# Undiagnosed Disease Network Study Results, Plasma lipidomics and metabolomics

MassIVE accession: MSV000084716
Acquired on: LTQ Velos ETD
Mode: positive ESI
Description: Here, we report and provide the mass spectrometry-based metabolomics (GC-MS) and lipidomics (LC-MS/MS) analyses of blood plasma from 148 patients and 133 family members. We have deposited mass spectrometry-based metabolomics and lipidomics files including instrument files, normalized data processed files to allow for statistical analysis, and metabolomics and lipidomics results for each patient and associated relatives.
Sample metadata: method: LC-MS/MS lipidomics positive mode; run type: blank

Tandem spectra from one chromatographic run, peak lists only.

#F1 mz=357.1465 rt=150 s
No.	ProductMz	norm. int.
1	348.424	1711
2	340.293	1606
3	339.308	10000
4	314.994	940
5	298.188	2712
6	297.209	2456
7	283.071	1486
8	275.966	1143
9	274.940	6572
10	272.128	1202
11	265.224	4314
12	257.200	1296
13	255.043	1639
14	247.265	896
15	245.034	1571
16	242.193	985
17	232.152	1011
18	181.079	1591

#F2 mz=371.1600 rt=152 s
No.	ProductMz	norm. int.
1	355.139	3389
2	354.417	984
3	353.371	3186
4	327.121	554
5	313.206	2542
6	312.301	715
7	289.131	1159
8	287.018	936
9	284.271	737
10	268.260	10000
11	258.788	1087
12	256.280	765
13	241.201	1663
14	239.119	779
15	177.210	952
16	147.163	1285
17	133.103	803
18	129.094	718

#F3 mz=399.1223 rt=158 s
No.	ProductMz	norm. int.
1	381.340	389
2	363.192	317
3	353.287	323
4	340.821	697
5	339.078	361
6	316.975	4573
7	299.125	10000
8	273.240	413
9	255.241	875
10	213.042	1769
11	199.059	3333
12	129.079	415

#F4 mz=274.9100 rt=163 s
No.	ProductMz	norm. int.
1	258.253	2072
2	257.318	10000
3	247.288	2229
4	243.105	915
5	238.139	385
6	225.186	2032
7	218.918	1733
8	218.153	956
9	202.071	2625
10	196.168	618
11	161.113	2081
12	129.069	3870
13	111.054	1710
14	109.864	980
15	109.084	933

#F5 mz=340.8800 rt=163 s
No.	ProductMz	norm. int.
1	340.882	1492
2	234.918	3313
3	128.953	10000

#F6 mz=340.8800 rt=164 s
No.	ProductMz	norm. int.
1	325.097	5541
2	324.273	3120
3	323.259	10000
4	322.320	5461
5	311.317	2747
6	283.351	1435
7	281.196	1338
8	280.349	1408
9	279.089	1608
10	272.248	1976
11	267.209	4322
12	265.111	2175
13	253.033	2884
14	237.058	3406
15	210.957	3090
16	181.135	5000
17	129.060	2265
18	88.045	1649

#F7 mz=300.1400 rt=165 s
No.	ProductMz	norm. int.
1	283.274	10000
2	282.294	6733
3	270.258	577
4	268.310	649
5	264.042	572
6	240.236	349
7	226.849	764
8	218.177	776
9	214.053	699
10	203.148	995
11	197.097	1166
12	194.245	517
13	187.193	620
14	176.223	437
15	175.189	605
16	158.206	553
17	112.000	376

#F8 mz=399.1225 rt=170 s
No.	ProductMz	norm. int.
1	381.095	511
2	316.934	1338
3	299.077	10000
4	255.112	887
5	213.076	439
6	199.067	1209

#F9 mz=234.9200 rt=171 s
No.	ProductMz	norm. int.
1	128.954	10000

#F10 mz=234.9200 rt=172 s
No.	ProductMz	norm. int.
1	217.869	370
2	217.224	10000
3	202.183	592
4	194.074	1796
5	192.219	1316
6	179.075	3042
7	177.159	483
8	153.156	345
9	129.144	5640
10	121.155	1407
11	118.099	2007
12	113.153	509
13	74.084	591

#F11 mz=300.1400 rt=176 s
No.	ProductMz	norm. int.
1	283.180	10000
2	282.194	6367
3	265.209	696
4	258.056	794
5	255.915	722
6	255.178	391
7	242.042	409
8	240.230	1145
9	237.293	1635
10	236.080	535
11	226.202	756
12	222.191	710
13	203.126	669
14	200.018	323
15	169.108	382
16	151.154	970
17	121.151	380

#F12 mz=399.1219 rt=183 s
No.	ProductMz	norm. int.
1	381.344	493
2	355.161	303
3	341.118	320
4	338.996	535
5	317.042	700
6	299.152	10000
7	255.200	803
8	213.095	1608
9	199.022	1677

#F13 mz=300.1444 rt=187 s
No.	ProductMz	norm. int.
1	283.202	9971
2	282.170	10000
3	265.280	1110
4	257.181	2563
5	255.235	963
6	254.107	740
7	242.192	977
8	241.014	1316
9	240.092	1173
10	237.903	846
11	236.175	488
12	217.195	936
13	203.218	744
14	188.052	573
15	187.055	451
16	184.109	1031
17	126.034	1270
18	116.119	688

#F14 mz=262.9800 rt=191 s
No.	ProductMz	norm. int.
1	246.145	490
2	245.238	3477
3	220.247	411
4	203.181	554
5	165.046	654
6	132.105	10000
7	123.128	302
8	104.988	1707

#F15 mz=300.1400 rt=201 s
No.	ProductMz	norm. int.
1	283.176	10000
2	282.211	8042
3	268.147	1605
4	265.022	1076
5	264.220	1163
6	258.956	1746
7	255.960	1614
8	242.841	513
9	242.137	521
10	241.194	1213
11	240.007	522
12	237.254	698
13	230.281	1592
14	199.220	660
15	168.079	830
16	155.080	792
17	142.180	746
18	140.987	838

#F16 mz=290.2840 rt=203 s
No.	ProductMz	norm. int.
1	273.211	10000
2	272.193	3774
3	262.186	587
4	255.230	2346
5	253.128	932
6	248.262	607
7	244.960	814
8	237.132	591
9	234.171	585
10	231.277	1300
11	227.041	3018
12	217.022	1438
13	205.112	1775
14	186.080	1026
15	185.041	1461
16	173.878	551
17	169.064	2930
18	128.906	800

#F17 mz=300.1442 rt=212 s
No.	ProductMz	norm. int.
1	283.198	9702
2	282.184	10000
3	268.193	846
4	258.847	3064
5	256.105	685
6	255.245	627
7	254.303	717
8	243.182	3965
9	241.149	1447
10	240.223	1460
11	238.919	713
12	215.227	710
13	213.088	1099
14	210.167	1403
15	183.182	1483
16	182.022	1007
17	177.218	1129
18	160.949	842

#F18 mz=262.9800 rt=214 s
No.	ProductMz	norm. int.
1	245.238	3496
2	235.171	456
3	221.018	334
4	217.047	556
5	202.926	334
6	191.111	436
7	189.144	991
8	181.227	317
9	176.131	508
10	165.014	627
11	161.025	551
12	137.127	337
13	132.071	10000
14	129.010	366
15	105.054	1144

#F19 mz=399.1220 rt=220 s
No.	ProductMz	norm. int.
1	381.084	656
2	341.300	415
3	317.043	433
4	299.146	10000
5	255.186	870
6	213.033	1147
7	199.181	1589
8	129.104	306

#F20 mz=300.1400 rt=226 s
No.	ProductMz	norm. int.
1	283.054	10000
2	281.988	7983
3	272.291	1212
4	258.947	439
5	258.157	869
6	255.937	1255
7	254.169	646
8	241.129	419
9	240.031	1805
10	218.940	1151
11	215.085	607
12	204.928	1208
13	197.088	324
14	168.060	381
15	152.828	698
16	135.098	496
17	114.100	413
18	106.139	708

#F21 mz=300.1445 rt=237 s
No.	ProductMz	norm. int.
1	286.001	711
2	284.219	944
3	283.196	6787
4	282.183	10000
5	272.981	348
6	265.162	458
7	264.243	1311
8	258.877	528
9	257.151	336
10	256.245	859
11	254.237	632
12	242.132	1990
13	240.934	1083
14	237.217	663
15	215.068	1261
16	200.086	664
17	194.154	543
18	183.128	746

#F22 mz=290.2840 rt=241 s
No.	ProductMz	norm. int.
1	274.192	522
2	273.178	10000
3	272.256	3071
4	255.229	522
5	248.188	417
6	234.156	656
7	232.132	430
8	231.124	1875
9	228.230	604
10	227.175	839
11	216.090	959
12	189.951	659
13	187.152	657
14	185.087	520
15	176.070	327
16	144.996	415
17	138.079	612
18	89.091	504

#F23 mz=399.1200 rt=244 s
No.	ProductMz	norm. int.
1	399.123	10000
2	299.162	349
3	214.058	128
4	213.055	4143
5	199.073	1201
6	101.096	153

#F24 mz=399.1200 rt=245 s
No.	ProductMz	norm. int.
1	381.135	1074
2	341.124	396
3	339.146	498
4	299.177	10000
5	255.296	778
6	199.075	1707
7	128.916	377

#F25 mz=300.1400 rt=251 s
No.	ProductMz	norm. int.
1	283.211	10000
2	282.195	9937
3	281.079	1987
4	271.191	646
5	261.950	1543
6	256.099	1382
7	252.977	387
8	241.087	531
9	240.133	3523
10	225.103	749
11	218.064	317
12	212.092	1149
13	199.092	1088
14	183.004	808
15	168.097	1237
16	100.127	658
17	80.999	1086

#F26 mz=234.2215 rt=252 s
No.	ProductMz	norm. int.
1	234.222	10000
2	164.143	76
3	128.953	162

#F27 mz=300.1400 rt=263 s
No.	ProductMz	norm. int.
1	283.271	10000
2	282.353	4187
3	270.201	467
4	259.135	657
5	257.782	396
6	254.284	765
7	239.997	1681
8	237.979	593
9	228.146	1302
10	215.980	945
11	214.946	1116
12	200.123	601
13	198.128	1323
14	170.148	985
15	158.178	794
16	128.920	678
17	108.062	577
18	106.022	384

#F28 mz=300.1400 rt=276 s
No.	ProductMz	norm. int.
1	283.172	10000
2	282.092	8896
3	272.167	572
4	265.153	681
5	258.800	3923
6	252.104	682
7	242.069	966
8	240.150	2759
9	238.077	1195
10	237.102	605
11	213.145	800
12	179.231	1126
13	169.201	1046
14	165.043	630
15	146.182	2007
16	145.019	642
17	141.997	955
18	97.996	439

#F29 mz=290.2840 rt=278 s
No.	ProductMz	norm. int.
1	273.240	10000
2	272.231	1938
3	262.330	1216
4	261.295	312
5	255.170	1616
6	253.200	685
7	248.122	397
8	232.916	579
9	232.261	593
10	228.282	363
11	227.134	1182
12	211.268	706
13	205.069	3306
14	201.058	650
15	185.208	740
16	169.213	905
17	165.829	538
18	128.890	305

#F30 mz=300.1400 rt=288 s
No.	ProductMz	norm. int.
1	283.164	10000
2	282.199	7759
3	274.161	1354
4	256.112	1116
5	242.995	2020
6	242.168	2269
7	240.863	1400
8	232.241	706
9	226.177	971
10	225.176	760
11	223.096	758
12	218.177	958
13	215.905	695
14	213.108	555
15	212.116	1121
16	197.229	679
17	190.124	1499
18	187.125	1661

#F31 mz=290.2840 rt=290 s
No.	ProductMz	norm. int.
1	273.280	10000
2	263.193	599
3	262.250	815
4	249.114	774
5	231.119	878
6	230.087	382
7	227.176	1688
8	189.100	434
9	185.993	375
10	154.973	472
11	148.083	352
12	107.004	521

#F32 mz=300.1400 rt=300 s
No.	ProductMz	norm. int.
1	283.200	8105
2	282.273	10000
3	270.053	760
4	254.008	773
5	240.968	995
6	239.930	514
7	228.199	858
8	225.191	819
9	217.256	638
10	213.135	821
11	186.164	2974
12	172.144	1897
13	171.183	671
14	169.172	1426
15	168.004	1836
16	130.027	600
17	117.106	573
18	82.960	916

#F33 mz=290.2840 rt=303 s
No.	ProductMz	norm. int.
1	273.193	10000
2	272.337	1663
3	271.091	374
4	254.012	368
5	249.184	342
6	248.030	580
7	237.198	546
8	233.038	1224
9	232.211	1599
10	205.183	1007
11	186.040	311
12	169.209	1753
13	166.950	688
14	164.883	1378
15	157.020	392
16	148.067	1344
17	133.097	365

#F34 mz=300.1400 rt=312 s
No.	ProductMz	norm. int.
1	283.174	9688
2	282.279	10000
3	268.268	1608
4	264.305	911
5	259.126	876
6	256.858	645
7	254.090	630
8	253.031	572
9	241.097	520
10	239.786	569
11	238.299	633
12	214.875	1267
13	212.764	1344
14	200.120	1405
15	170.120	1337
16	156.889	615
17	139.162	1077
18	81.003	793

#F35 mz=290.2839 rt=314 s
No.	ProductMz	norm. int.
1	274.275	334
2	272.948	10000
3	250.023	410
4	231.977	704
5	230.969	483
6	230.045	593
7	227.075	1531
8	216.056	305
9	205.149	455
10	107.084	362

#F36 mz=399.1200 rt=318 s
No.	ProductMz	norm. int.
1	399.122	10000
2	340.881	215
3	299.162	304
4	213.055	3979
5	199.073	1000
6	143.010	130
7	128.953	135

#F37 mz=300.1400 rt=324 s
No.	ProductMz	norm. int.
1	283.310	10000
2	282.294	9546
3	265.132	650
4	259.294	322
5	258.293	465
6	246.244	733
7	244.238	499
8	242.865	827
9	226.225	766
10	213.259	923
11	181.986	481
12	169.165	427
13	104.127	652

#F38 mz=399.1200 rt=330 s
No.	ProductMz	norm. int.
1	399.122	10000
2	340.883	290
3	299.161	294
4	213.055	4092
5	199.073	1106
6	128.953	172

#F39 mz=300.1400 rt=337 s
No.	ProductMz	norm. int.
1	283.188	4812
2	282.288	10000
3	272.175	700
4	264.287	1010
5	258.196	947
6	255.132	473
7	247.076	440
8	241.959	464
9	240.019	1709
10	217.172	436
11	214.861	773
12	212.196	673
13	209.077	475
14	200.092	1177
15	188.214	1373
16	169.179	405
17	168.000	562
18	132.057	974

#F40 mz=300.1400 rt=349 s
No.	ProductMz	norm. int.
1	283.165	4771
2	282.298	10000
3	268.198	953
4	258.206	2123
5	257.182	726
6	244.778	568
7	242.181	1908
8	241.154	670
9	230.099	734
10	214.836	673
11	210.252	1492
12	198.855	1044
13	185.219	495
14	177.205	548
15	174.179	692
16	170.044	1718
17	108.035	487
18	98.123	649

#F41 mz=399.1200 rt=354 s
No.	ProductMz	norm. int.
1	399.123	10000
2	340.882	343
3	299.161	489
4	296.294	131
5	213.055	4133
6	199.073	1456
7	143.010	235
8	128.954	211
9	101.096	135

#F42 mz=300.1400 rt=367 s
No.	ProductMz	norm. int.
1	288.213	1027
2	283.167	8354
3	282.304	10000
4	268.111	493
5	265.188	483
6	258.183	858
7	257.201	508
8	242.224	637
9	240.951	963
10	240.156	1814
11	204.178	493
12	172.128	369
13	168.012	1359
14	160.032	827
15	156.101	794
16	153.187	988
17	129.039	643
18	112.032	368

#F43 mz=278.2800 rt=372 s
No.	ProductMz	norm. int.
1	261.214	10000
2	260.212	4395
3	249.754	1642
4	243.002	4443
5	242.144	5283
6	236.235	9316
7	235.137	2134
8	234.091	1797
9	219.980	2242
10	204.148	1758
11	196.106	2329
12	190.173	4524
13	167.138	1689
14	164.177	1808
15	151.101	1555
16	149.131	2678
17	135.982	1722
18	122.159	2361

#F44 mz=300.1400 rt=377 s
No.	ProductMz	norm. int.
1	283.213	10000
2	282.257	7412
3	265.265	590
4	263.841	1368
5	257.113	788
6	255.271	417
7	240.101	1099
8	226.203	577
9	223.188	680
10	220.230	878
11	218.986	575
12	213.171	1653
13	209.268	553
14	187.021	581
15	184.213	743
16	180.189	680
17	169.080	1069
18	128.133	377

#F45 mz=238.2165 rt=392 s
No.	ProductMz	norm. int.
1	221.121	9780
2	220.126	5889
3	205.240	2505
4	196.157	6191
5	192.882	2429
6	181.994	3616
7	180.067	9971
8	178.826	5059
9	177.931	1892
10	168.150	1898
11	150.111	1083
12	141.080	3315
13	138.026	2384
14	129.067	2142
15	128.123	1162
16	123.086	10000
17	109.042	1893
18	80.985	4460

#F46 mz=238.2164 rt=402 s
No.	ProductMz	norm. int.
1	221.254	5288
2	220.222	10000
3	197.194	696
4	196.223	5312
5	194.144	735
6	181.058	1445
7	179.151	1436
8	177.942	1527
9	168.134	4805
10	159.112	456
11	151.062	1005
12	140.012	1016
13	138.119	457
14	126.112	477
15	123.127	4888
16	104.069	2944
17	87.955	468
18	81.042	1543

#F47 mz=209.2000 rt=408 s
No.	ProductMz	norm. int.
1	191.004	10000
2	182.084	562
3	167.033	4915
4	151.200	316
5	149.023	9863

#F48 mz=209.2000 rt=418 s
No.	ProductMz	norm. int.
1	191.065	8394
2	167.084	6450
3	151.083	349
4	149.135	10000

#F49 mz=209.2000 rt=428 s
No.	ProductMz	norm. int.
1	191.062	6685
2	182.169	506
3	166.966	5884
4	149.007	10000
5	139.175	673

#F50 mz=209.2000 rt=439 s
No.	ProductMz	norm. int.
1	191.114	7710
2	167.069	3953
3	151.155	525
4	148.998	10000

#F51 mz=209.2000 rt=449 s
No.	ProductMz	norm. int.
1	190.986	8193
2	167.044	5073
3	149.042	10000
4	139.164	610
5	109.093	361

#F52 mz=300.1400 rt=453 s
No.	ProductMz	norm. int.
1	283.270	10000
2	282.311	8359
3	256.188	1886
4	244.287	859
5	242.256	969
6	240.114	1635
7	239.293	764
8	236.185	731
9	223.270	634
10	214.955	352
11	213.143	693
12	199.975	1570
13	196.191	414
14	180.177	775
15	173.156	658
16	169.120	442
17	168.125	441
18	115.135	591

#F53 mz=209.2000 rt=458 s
No.	ProductMz	norm. int.
1	191.804	778
2	190.927	10000
3	167.070	5386
4	151.200	481
5	149.060	7280

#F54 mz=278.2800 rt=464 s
No.	ProductMz	norm. int.
1	261.308	3596
2	260.202	10000
3	243.037	1284
4	242.141	1076
5	236.298	1837
6	234.215	1709
7	218.199	1848
8	211.079	766
9	207.063	903
10	205.167	762
11	193.014	468
12	121.147	996
13	111.926	873

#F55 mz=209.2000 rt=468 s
No.	ProductMz	norm. int.
1	191.149	9067
2	190.055	642
3	182.210	363
4	167.080	5796
5	153.187	322
6	149.974	428
7	149.001	10000

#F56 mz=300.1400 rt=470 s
No.	ProductMz	norm. int.
1	283.200	10000
2	282.254	8159
3	268.291	605
4	264.264	810
5	258.766	1350
6	246.275	466
7	242.190	1090
8	241.142	565
9	227.170	576
10	202.046	460
11	199.184	847
12	197.234	561
13	180.035	971
14	177.107	668
15	173.013	798
16	164.950	1672
17	152.132	612
18	108.041	413

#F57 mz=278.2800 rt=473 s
No.	ProductMz	norm. int.
1	278.284	10000
2	230.905	116
3	220.970	198
4	219.755	114
5	189.209	100
6	125.169	103
7	98.081	107

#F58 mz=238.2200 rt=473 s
No.	ProductMz	norm. int.
1	238.216	10000
2	196.170	316
3	180.138	119
4	179.154	61
5	168.138	164
6	130.123	60
7	123.080	231
8	109.065	295

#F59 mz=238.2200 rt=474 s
No.	ProductMz	norm. int.
1	221.234	8022
2	197.135	7554
3	196.195	6597
4	182.140	5864
5	179.161	4214
6	178.070	10000
7	174.182	1399
8	155.879	904
9	152.038	1661
10	148.894	1400
11	137.950	928
12	131.073	2061
13	125.036	1805
14	123.159	6816
15	115.070	1321
16	111.856	2109
17	109.097	3552
18	81.049	9995

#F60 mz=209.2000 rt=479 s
No.	ProductMz	norm. int.
1	190.947	10000
2	182.183	797
3	166.996	5254
4	163.090	556
5	149.005	7646
6	139.075	978
